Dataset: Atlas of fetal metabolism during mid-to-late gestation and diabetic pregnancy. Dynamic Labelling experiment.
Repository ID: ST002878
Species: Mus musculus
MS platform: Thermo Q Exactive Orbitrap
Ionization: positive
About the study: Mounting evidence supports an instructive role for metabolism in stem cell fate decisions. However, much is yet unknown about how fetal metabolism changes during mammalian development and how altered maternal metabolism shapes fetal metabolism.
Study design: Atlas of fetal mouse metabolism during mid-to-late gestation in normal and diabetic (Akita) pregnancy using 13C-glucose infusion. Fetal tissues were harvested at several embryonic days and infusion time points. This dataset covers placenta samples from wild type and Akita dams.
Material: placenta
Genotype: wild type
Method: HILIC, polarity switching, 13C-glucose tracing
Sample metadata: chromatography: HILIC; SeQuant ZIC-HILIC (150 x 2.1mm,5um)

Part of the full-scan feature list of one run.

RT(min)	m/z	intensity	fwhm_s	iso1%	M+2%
10.45	180.1015	8.7e3	64	-	-
10.45	225.1229	8.5e3	47	-	-
10.45	268.1032	8.1e3	105	-	-
10.45	329.0045	7.7e3	41	-	-
10.45	110.0966	7.7e3	47	-	-
10.45	622.0694	7.6e3	27	-	-
10.45	228.2315	7.5e3	64	-	-
10.45	84.0811	7.3e3	110	-	-
10.45	127.0501	6.8e3	84	-	-
10.45	420.3175	6.7e3	193	-	-
10.45	157.1221	6.6e3	50	-	-
10.45	140.0703	6.0e3	104	-	-
10.45	217.0811	5.6e3	81	-	-
10.45	168.0653	5.1e3	44	-	-
10.51	651.1137	7.1e4	20	27	18
10.51	279.0925	6.7e4	593	19	-
10.51	144.9819	5.2e4	272	-	-
10.51	275.5667	4.9e4	17	-	-
10.51	70.5705	4.8e4	17	-	-
10.51	824.2442	4.5e4	17	35	-
10.51	338.3405	3.7e4	137	-	-
10.51	142.0861	3.4e4	91	-	-
10.51	502.0010	3.4e4	20	-	-
10.51	228.1952	3.0e4	373	-	-
10.51	669.0767	2.2e4	20	48	62
10.51	84.0446	1.5e4	41	-	-
10.51	384.2202	1.4e4	30	-	-
10.51	161.0958	1.4e4	363	-	-
10.51	831.0751	1.4e4	13	-	-
10.51	190.0497	1.0e4	78	-	-
10.51	157.1697	1.0e4	37	-	-
10.51	371.0228	9.9e3	30	-	-
10.51	290.0719	9.6e3	17	-	-
10.51	112.0759	8.7e3	87	-	-
10.51	271.1427	8.4e3	17	-	-
10.51	314.1459	7.7e3	51	-	-
10.51	197.0166	7.4e3	87	-	-
10.51	175.0897	7.4e3	154	-	-
10.51	149.0595	7.4e3	53	-	-
10.51	396.1680	7.3e3	17	-	-
10.51	155.0700	7.1e3	118	-	-
10.51	238.1793	6.8e3	23	-	-
10.51	218.1098	6.0e3	91	-	-
10.51	103.9558	5.3e3	77	-	-
10.51	195.1379	5.3e3	30	-	-
10.56	245.0762	8.5e4	17	-	-
10.56	657.1212	7.7e4	20	24	-
10.56	177.1019	7.0e4	30	19	-
10.56	205.1293	6.0e4	13	-	-
10.56	218.1494	5.2e4	17	-	-
10.56	249.0711	3.9e4	20	-	-
10.56	315.0788	3.7e4	91	-	-
10.56	506.9565	3.6e4	23	-	-
10.56	278.5718	3.5e4	13	-	-
10.56	212.1113	1.8e4	30	-	-
10.56	191.1136	1.6e4	20	-	-
10.56	234.1845	1.5e4	389	-	-
10.56	366.2094	1.2e4	248	-	-
10.56	462.1447	1.1e4	23	-	-
10.56	222.1120	9.5e3	271	-	-
10.56	156.1017	8.4e3	141	-	-
10.56	120.0808	8.1e3	111	-	-
10.56	181.1219	8.0e3	75	-	-
10.56	187.1073	7.8e3	132	-	-
10.56	211.1689	7.6e3	68	-	-
10.56	197.1533	7.3e3	53	-	-
10.56	110.1047	7.3e3	54	-	-
10.56	117.0698	7.2e3	91	-	-
10.56	183.1012	7.1e3	187	-	-
10.56	220.1816	6.7e3	74	-	-
10.56	167.1064	6.6e3	148	-	-
10.56	203.1066	5.9e3	40	-	-
10.62	175.1438	5.0e4	17	-	-
10.62	679.1027	2.5e4	23	-	-
10.62	190.1567	2.4e4	17	-	-
10.62	388.1886	2.4e4	23	-	-
10.62	144.1381	1.7e4	23	-	-
10.62	122.0811	1.4e4	244	-	-
10.62	528.9380	1.2e4	20	-	-
10.62	147.0802	1.0e4	154	-	-
10.62	144.9927	8.4e3	36	-	-
10.67	466.0123	3.1e4	33	-	-
10.67	338.0295	2.1e4	17	-	-
10.67	388.1086	1.2e4	13	-	-
10.73	214.6464	4.1e4	20	18	-
10.73	252.9712	1.2e4	17	-	-
10.73	177.1271	4.1e3	60	-	-
10.73	138.0911	3.3e3	33	-	-
10.79	230.9896	3.6e4	16	26	19
10.79	400.1439	2.9e4	16	-	-
10.79	151.6253	2.7e4	16	-	-
10.79	258.9794	2.2e4	17	-	-
10.79	664.1347	2.0e4	13	-	-
10.79	219.0293	1.8e4	20	-	-
10.79	562.1962	1.7e4	16	-	-
10.79	402.2258	1.6e4	17	-	-
10.79	210.0607	1.0e4	13	-	-
10.79	295.0588	9.6e3	13	-	-
10.79	221.1485	9.5e3	16	-	-
10.79	146.1173	9.5e3	114	-	-
